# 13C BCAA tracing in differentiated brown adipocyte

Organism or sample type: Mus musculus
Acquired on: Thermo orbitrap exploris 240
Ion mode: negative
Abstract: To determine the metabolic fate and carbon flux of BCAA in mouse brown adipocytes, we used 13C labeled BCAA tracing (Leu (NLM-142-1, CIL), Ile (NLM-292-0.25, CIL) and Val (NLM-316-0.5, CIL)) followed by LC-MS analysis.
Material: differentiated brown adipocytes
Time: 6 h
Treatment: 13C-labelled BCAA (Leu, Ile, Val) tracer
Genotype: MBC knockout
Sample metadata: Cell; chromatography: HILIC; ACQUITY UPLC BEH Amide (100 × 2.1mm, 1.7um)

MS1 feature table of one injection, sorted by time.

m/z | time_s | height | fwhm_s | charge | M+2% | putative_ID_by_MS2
201.0575 | 389 | 1.9e6 | 3 | 1 | - |
263.0973 | 389 | 1.3e6 | 4 | 1 | - |
328.9844 | 389 | 1.3e6 | 9 | - | - |
118.0510 | 390 | 1.6e7 | 3 | 1 | - |
195.0510 | 390 | 2.1e6 | 3 | - | - |
203.0286 | 390 | 1.6e6 | 3 | - | - |
165.0404 | 390 | 1.3e6 | 3 | - | - |
246.9812 | 390 | 1.3e6 | 12 | - | - |
155.0018 | 390 | 1.2e6 | 4 | - | - |
151.0612 | 392 | 2.1e6 | 24 | - | - |
118.0510 | 396 | 4.2e6 | 3 | - | - |
74.0247 | 397 | 6.1e6 | 3 | 1 | 1 |
103.0037 | 397 | 1.8e6 | 9 | 1 | 4 |
118.0510 | 398 | 5.5e6 | 3 | - | - |
146.9660 | 398 | 1.5e6 | 14 | - | - |
89.0245 | 400 | 1.9e6 | 3 | - | - | C3H5O3-
88.0404 | 400 | 1.2e6 | 3 | 1 | - | C3H6NO2-
141.0170 | 401 | 6.9e6 | 11 | - | - |
145.0143 | 401 | 6.4e6 | 4 | 1 | 18 | C5H5O5-
151.0612 | 401 | 2.0e6 | 3 | - | - |
89.0244 | 401 | 2.0e6 | 3 | - | - | C3H5O3-
117.0468 | 402 | 1.7e6 | 4 | - | - |
101.0244 | 403 | 1.6e6 | 6 | - | - |
115.0035 | 407 | 1.9e6 | 3 | - | - |
118.0510 | 407 | 1.5e6 | 7 | 1 | - |
145.0619 | 408 | 1.2e7 | 3 | 1 | 1 |
313.1131 | 408 | 2.4e6 | 3 | 1 | - |
151.0612 | 408 | 2.3e6 | 15 | - | - |
89.0244 | 408 | 2.2e6 | 7 | - | - | C3H5O3-
103.0037 | 408 | 1.9e6 | 4 | - | - |
191.0665 | 408 | 1.8e6 | 3 | 1 | - |
230.0395 | 408 | 1.5e6 | 6 | 1 | 18 |
227.0650 | 408 | 1.2e6 | 6 | 1 | 20 |
71.0139 | 409 | 1.4e6 | 3 | 1 | - |
116.0071 | 409 | 1.1e6 | 2 | 1 | 21 |
104.0353 | 410 | 3.0e6 | 3 | 1 | - | C3H6NO3-
141.0170 | 411 | 3.0e6 | 9 | - | - |
103.0037 | 411 | 2.2e6 | 3 | 1 | 5 |
195.0510 | 412 | 1.1e6 | 5 | 1 | - |
103.0037 | 414 | 2.1e6 | 9 | 1 | - |
101.0244 | 416 | 3.9e6 | 3 | - | - |
89.0244 | 418 | 1.9e6 | 5 | - | - | C3H5O3-
316.1168 | 419 | 2.7e6 | 4 | 1 | - | C10H23NO8P-
147.0299 | 424 | 8.5e6 | 3 | 1 | 1 | C5H7O5-
129.0194 | 424 | 1.1e6 | 4 | 1 | - | C5H5O4-
267.0722 | 424 | 5.2e6 | 3 | 1 | - | C9H15O9-
154.0622 | 424 | 1.9e6 | 3 | 1 | - |
182.0223 | 424 | 1.2e6 | 4 | - | - | C4H9NO5P-
298.1145 | 424 | 1.1e6 | 4 | 1 | - | C10H20NO9-
239.0772 | 425 | 1.7e8 | 3 | 1 | 1 | C8H15O8-
179.0561 | 425 | 1.3e8 | 3 | 1 | 1 |
202.0788 | 425 | 7.3e7 | 4 | 1 | - |
215.0328 | 425 | 1.4e7 | 3 | 1 | 32 |
174.0408 | 425 | 1.0e7 | 4 | 1 | 25 |
242.0518 | 425 | 4.8e6 | 5 | 1 | 2 | C6H12NO9-
141.0170 | 425 | 4.5e6 | 10 | - | - |
161.0455 | 425 | 3.9e6 | 3 | 1 | - |
367.1048 | 425 | 3.7e6 | 4 | 1 | - |
359.1190 | 425 | 3.7e6 | 3 | 1 | - | C12H23O12-
225.0617 | 425 | 2.5e6 | 3 | 1 | - |
366.1084 | 425 | 1.2e6 | 3 | 1 | 42 |
145.0619 | 425 | 1.0e6 | 3 | 1 | 19 | C5H9N2O3-
214.0486 | 426 | 4.8e7 | 3 | - | - | C5H13NO6P-
394.1116 | 426 | 2.8e6 | 3 | - | - |
151.0612 | 426 | 2.6e6 | 13 | - | - |
296.0518 | 426 | 1.3e6 | 3 | - | - |
89.0244 | 428 | 2.3e6 | 10 | - | - | C3H5O3-
146.0459 | 429 | 2.9e7 | 3 | 1 | - | C5H8NO4-
147.0493 | 429 | 4.3e6 | 4 | - | - |
315.0812 | 429 | 2.5e6 | 3 | 1 | - |
128.0354 | 429 | 1.7e6 | 4 | 1 | - | C5H6NO3-
317.0879 | 429 | 1.1e6 | 3 | 1 | - |
102.0561 | 429 | 1.1e6 | 3 | - | - |
304.0611 | 430 | 3.4e6 | 3 | 1 | 7 | C10H14N3O6S-
306.0766 | 430 | 2.5e7 | 3 | 1 | 8 |
328.0586 | 430 | 1.9e6 | 4 | 1 | 7 |
132.0304 | 433 | 3.7e6 | 3 | 1 | 7 | C4H6NO4-
115.0037 | 433 | 2.7e6 | 3 | 1 | 1 |
133.0143 | 434 | 8.9e7 | 7 | 1 | 3 |
202.0788 | 434 | 2.1e7 | 7 | - | - |
275.0217 | 434 | 4.1e6 | 3 | 1 | 6 |
236.9880 | 434 | 1.5e6 | 8 | 1 | 4 |
136.0243 | 434 | 1.4e6 | 6 | 1 | - |
314.9654 | 434 | 1.3e6 | 4 | 1 | 6 |
308.9922 | 434 | 1.2e6 | 3 | 1 | 7 |
288.0338 | 434 | 1.1e6 | 5 | 1 | - |
89.0244 | 435 | 2.4e6 | 7 | - | - | C3H5O3-
287.0498 | 435 | 1.9e6 | 5 | 1 | 5 |
151.0612 | 436 | 2.5e6 | 17 | - | - |
89.0244 | 437 | 2.3e6 | 2 | - | - | C3H5O3-
133.0143 | 440 | 2.1e7 | 12 | - | - | C4H5O5-
132.0303 | 441 | 4.2e6 | 7 | - | - | C4H6NO4-
141.0170 | 441 | 1.6e6 | 22 | - | - |
132.0303 | 447 | 2.2e6 | 7 | - | - | C4H6NO4-
321.0876 | 448 | 3.6e6 | 4 | 1 | 7 |
173.0091 | 455 | 5.7e6 | 3 | 1 | 18 |
129.0194 | 455 | 1.3e6 | 2 | - | - |
133.0143 | 455 | 6.3e6 | 6 | - | - | Malic acid, C4H6O5 [M-H]-
252.9148 | 457 | 1.2e6 | 5 | - | - |
346.0553 | 457 | 1.2e6 | 7 | 1 | - | C10H13N5O7P-
